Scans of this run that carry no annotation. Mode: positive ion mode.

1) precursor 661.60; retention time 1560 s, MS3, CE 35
193.3237 9
226.0351 17
227.0410 22
255.2970 12
303.1235 10
314.4021 5
323.9882 5
340.6113 24
366.2304 18
383.3221 55
384.4366 47
400.3122 36
401.4612 45
487.3666 6
504.1633 5
505.4955 7
530.5067 5
601.7386 13
610.2871 6
627.4417 15
641.7717 6
644.4797 100

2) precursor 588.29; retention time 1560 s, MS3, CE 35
326.1359 3
328.1810 3
346.1880 25
358.1506 17
392.2389 2
437.2258 6
441.1591 9
454.9426 5
457.0662 6
459.2255 3
534.3880 6
542.1883 6
552.2910 27
560.2123 3
570.2543 100

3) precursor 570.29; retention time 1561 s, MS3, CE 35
191.4277 9
243.4147 6
284.1245 8
285.2109 6
308.3516 8
311.2821 6
326.1437 7
328.1573 7
341.1910 10
358.1255 21
423.5208 7
439.2759 60
441.3531 33
451.1984 32
457.2220 80
490.4809 12
498.4489 12
525.2462 6
526.4118 14
534.1633 14
541.7393 9
552.2654 100

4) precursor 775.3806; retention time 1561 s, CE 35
345.2972 3
411.9722 2
428.2134 2
452.2257 3
470.1985 4
490.2612 4
496.2826 2
505.3052 2
513.3186 6
523.2480 17
531.3073 10
541.2804 92
559.3645 100
561.3163 13
656.4816 3
757.4376 10

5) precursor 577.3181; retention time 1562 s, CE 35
371.1791 5
377.2734 4
389.1187 4
406.1335 2
424.1942 19
425.2030 6
432.2319 6
442.1653 43
443.2181 10
460.2023 100
461.2969 17
523.2253 4
541.3043 13
542.3337 5
559.3126 21
560.2969 5

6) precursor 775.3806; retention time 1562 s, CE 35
458.4011 6
471.3411 5
523.1637 6
524.2715 6
532.4016 10
541.2654 30
542.2949 58
543.3046 27
544.0162 6
551.2725 20
559.4036 31
560.3365 69
561.3412 51
562.3882 18
563.3710 9
569.2242 52
587.3942 45
622.3577 11
640.3969 39
657.5401 8
658.3823 45
759.3951 100

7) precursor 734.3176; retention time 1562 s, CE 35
244.9078 2
260.2482 2
346.1484 5
358.1720 9
389.3488 2
441.1826 4
457.1976 14
475.2264 14
504.2172 7
534.2764 6
552.3487 16
560.3427 11
570.2102 67
588.2455 100
698.3262 4
699.3823 5
716.2653 15
717.4743 3

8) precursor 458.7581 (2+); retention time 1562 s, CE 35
186.1925 11
375.1729 12
375.9203 13
384.5670 22
393.4596 52
402.4557 24
406.7738 13
407.3770 11
436.1004 30
437.2774 16
441.1557 17
441.9862 12
443.3062 10
450.1004 100
450.9503 16
524.4400 13
542.4906 11
602.4434 17
656.4386 15
731.4893 75
732.5790 20
785.5670 16

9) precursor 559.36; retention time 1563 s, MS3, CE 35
345.3273 4
375.2484 2
523.3400 13
531.3156 6
541.2880 100

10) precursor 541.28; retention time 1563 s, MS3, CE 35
250.9758 2
274.2061 3
327.3065 3
345.0919 3
355.2160 6
357.0126 3
393.9430 3
412.2817 2
428.2622 3
452.1271 4
470.0697 7
477.2885 3
495.3224 6
496.3016 6
505.1741 4
513.3138 24
523.3205 100
524.2352 3

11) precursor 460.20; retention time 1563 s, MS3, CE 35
272.2353 6
343.0456 2
361.1771 5
397.1575 2
406.1162 4
407.1573 3
414.4296 2
416.3232 3
424.1883 55
425.2168 2
432.2992 13
442.2387 100

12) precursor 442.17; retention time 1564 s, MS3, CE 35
201.1015 2
254.0044 9
272.1498 9
313.3416 5
325.1811 6
341.0192 4
343.1076 32
379.1573 4
396.1473 7
397.0837 10
398.1205 6
406.0923 18
407.2431 9
414.2513 6
424.2452 100
425.3177 23

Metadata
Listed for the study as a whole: food metagenome, blank sample
Acquired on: LTQ-FT (Thermo Fisher Scientific)
Sample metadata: food: Yogurt; organism: food metagenome
Dataset: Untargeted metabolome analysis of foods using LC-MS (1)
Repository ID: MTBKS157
